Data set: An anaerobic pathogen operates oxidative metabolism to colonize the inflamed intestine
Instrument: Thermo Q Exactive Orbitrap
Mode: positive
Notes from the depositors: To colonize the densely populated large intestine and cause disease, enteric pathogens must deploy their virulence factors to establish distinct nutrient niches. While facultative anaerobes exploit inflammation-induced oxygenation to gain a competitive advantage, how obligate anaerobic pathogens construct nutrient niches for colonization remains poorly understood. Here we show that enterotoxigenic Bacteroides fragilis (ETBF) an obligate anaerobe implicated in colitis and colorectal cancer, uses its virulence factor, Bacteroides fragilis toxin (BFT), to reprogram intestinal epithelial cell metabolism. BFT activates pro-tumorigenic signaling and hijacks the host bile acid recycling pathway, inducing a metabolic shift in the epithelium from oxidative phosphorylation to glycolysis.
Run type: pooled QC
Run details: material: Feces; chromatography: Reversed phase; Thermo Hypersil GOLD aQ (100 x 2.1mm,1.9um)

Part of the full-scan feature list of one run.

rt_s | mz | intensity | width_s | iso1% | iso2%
60 | 215.1505 | 5.5e5 | 7 | - | -
60 | 178.0589 | 5.4e5 | 4 | - | -
60 | 341.1437 | 5.0e5 | 6 | - | -
60 | 328.8848 | 4.2e5 | 4 | - | -
60 | 306.1038 | 3.4e5 | 4 | - | -
61 | 190.9121 | 2.3e6 | 4 | - | -
61 | 266.1599 | 1.9e6 | 4 | - | -
61 | 274.8734 | 1.7e6 | 4 | - | -
61 | 410.8480 | 1.3e6 | 4 | - | -
61 | 124.9228 | 1.1e6 | 4 | - | -
61 | 260.1970 | 1.0e6 | 3 | - | -
61 | 268.1638 | 8.0e5 | 7 | - | -
61 | 167.1181 | 5.5e5 | 4 | - | -
61 | 198.1239 | 5.4e5 | 4 | - | -
61 | 171.1493 | 5.4e5 | 7 | - | -
61 | 190.0977 | 4.9e5 | 4 | - | -
61 | 236.0798 | 4.6e5 | 4 | - | -
61 | 284.1368 | 4.5e5 | 5 | - | -
61 | 120.1020 | 2.9e6 | 4 | - | -
61 | 395.0951 | 2.7e6 | 3 | - | -
61 | 705.1851 | 2.3e6 | 5 | 29 | -
61 | 357.2497 | 1.7e6 | 3 | - | -
61 | 288.2283 | 1.4e6 | 4 | - | -
61 | 541.1740 | 6.4e5 | 3 | - | -
61 | 187.1442 | 4.6e5 | 6 | - | -
62 | 179.1286 | 2.7e6 | 3 | - | -
62 | 76.0395 | 2.6e6 | 4 | - | -
62 | 133.0608 | 2.5e6 | 4 | - | -
62 | 338.2204 | 2.2e6 | 3 | - | -
62 | 455.1164 | 2.1e6 | 4 | - | -
62 | 144.6179 | 1.9e6 | 3 | - | -
62 | 259.1403 | 1.6e6 | 3 | - | -
62 | 304.1615 | 1.4e6 | 3 | - | -
62 | 328.1867 | 1.1e6 | 4 | - | -
62 | 271.1038 | 1.0e6 | 3 | - | -
62 | 224.1130 | 1.0e6 | 8 | - | -
62 | 199.0832 | 5.7e5 | 4 | - | -
63 | 814.2828 | 2.8e6 | 3 | - | -
63 | 304.1505 | 2.5e6 | 3 | - | -
63 | 276.1554 | 2.5e6 | 3 | - | -
63 | 264.1191 | 2.3e6 | 3 | - | -
63 | 203.1028 | 2.3e6 | 4 | - | -
63 | 173.0558 | 2.3e6 | 3 | - | -
63 | 258.1095 | 2.2e6 | 4 | - | -
63 | 317.2184 | 2.0e6 | 3 | - | -
63 | 278.1535 | 1.9e6 | 3 | - | -
63 | 244.1294 | 1.8e6 | 5 | - | -
63 | 289.1507 | 1.8e6 | 3 | - | -
63 | 252.1081 | 1.8e6 | 3 | - | -
63 | 204.0981 | 1.7e6 | 3 | - | -
63 | 189.0871 | 1.7e6 | 5 | - | -
63 | 377.1665 | 1.6e6 | 5 | - | -
63 | 74.0600 | 1.5e6 | 3 | - | -
63 | 164.0920 | 1.4e6 | 3 | - | -
63 | 254.1137 | 1.4e6 | 2 | - | -
63 | 476.1614 | 1.3e6 | 3 | - | -
63 | 278.0984 | 1.1e6 | 4 | - | -
63 | 325.1603 | 1.1e6 | 3 | - | -
63 | 638.2137 | 1.0e6 | 3 | - | -
63 | 219.1341 | 1.0e6 | 4 | - | -
63 | 188.1157 | 1.0e6 | 5 | - | -
63 | 225.1235 | 1.0e6 | 3 | - | -
63 | 482.1982 | 1.0e6 | 3 | - | -
63 | 357.1395 | 9.1e5 | 5 | - | -
63 | 273.1559 | 8.1e5 | 6 | - | -
63 | 330.1771 | 7.3e5 | 4 | - | -
63 | 201.0985 | 7.3e5 | 3 | - | -
63 | 293.1343 | 6.3e5 | 9 | - | -
63 | 288.1192 | 5.4e5 | 10 | - | -
64 | 369.1506 | 2.7e6 | 3 | - | -
64 | 218.1138 | 2.6e6 | 4 | - | -
64 | 335.0639 | 2.3e6 | 4 | - | -
64 | 325.1133 | 2.3e6 | 4 | - | -
64 | 347.2288 | 2.1e6 | 3 | - | -
64 | 342.1398 | 2.0e6 | 7 | - | -
64 | 133.0739 | 1.8e6 | 3 | - | -
64 | 221.1134 | 1.7e6 | 4 | - | -
64 | 157.0610 | 1.7e6 | 3 | - | -
64 | 195.0866 | 1.7e6 | 4 | - | -
64 | 174.1183 | 1.6e6 | 3 | - | -
64 | 248.1243 | 1.6e6 | 7 | - | -
64 | 376.1461 | 1.6e6 | 4 | - | -
64 | 180.0868 | 1.5e6 | 6 | - | -
64 | 360.2243 | 1.5e6 | 4 | - | -
64 | 159.1130 | 1.4e6 | 4 | - | -
64 | 212.1128 | 1.4e6 | 4 | - | -
64 | 85.0289 | 1.3e6 | 4 | - | -
64 | 564.2135 | 1.2e6 | 4 | - | -
64 | 328.1061 | 1.2e6 | 3 | - | -
64 | 432.1719 | 1.2e6 | 8 | - | -
64 | 192.0868 | 1.2e6 | 4 | - | -
64 | 129.0659 | 1.1e6 | 3 | - | -
64 | 434.1875 | 1.1e6 | 4 | - | -
64 | 190.1189 | 9.5e5 | 4 | - | -
64 | 217.0822 | 8.8e5 | 9 | - | -
64 | 457.1668 | 8.6e5 | 4 | - | -
64 | 339.1399 | 8.4e5 | 3 | - | -
64 | 183.0866 | 8.2e5 | 4 | - | -
64 | 390.1620 | 8.0e5 | 5 | - | -
64 | 252.1444 | 8.0e5 | 4 | - | -
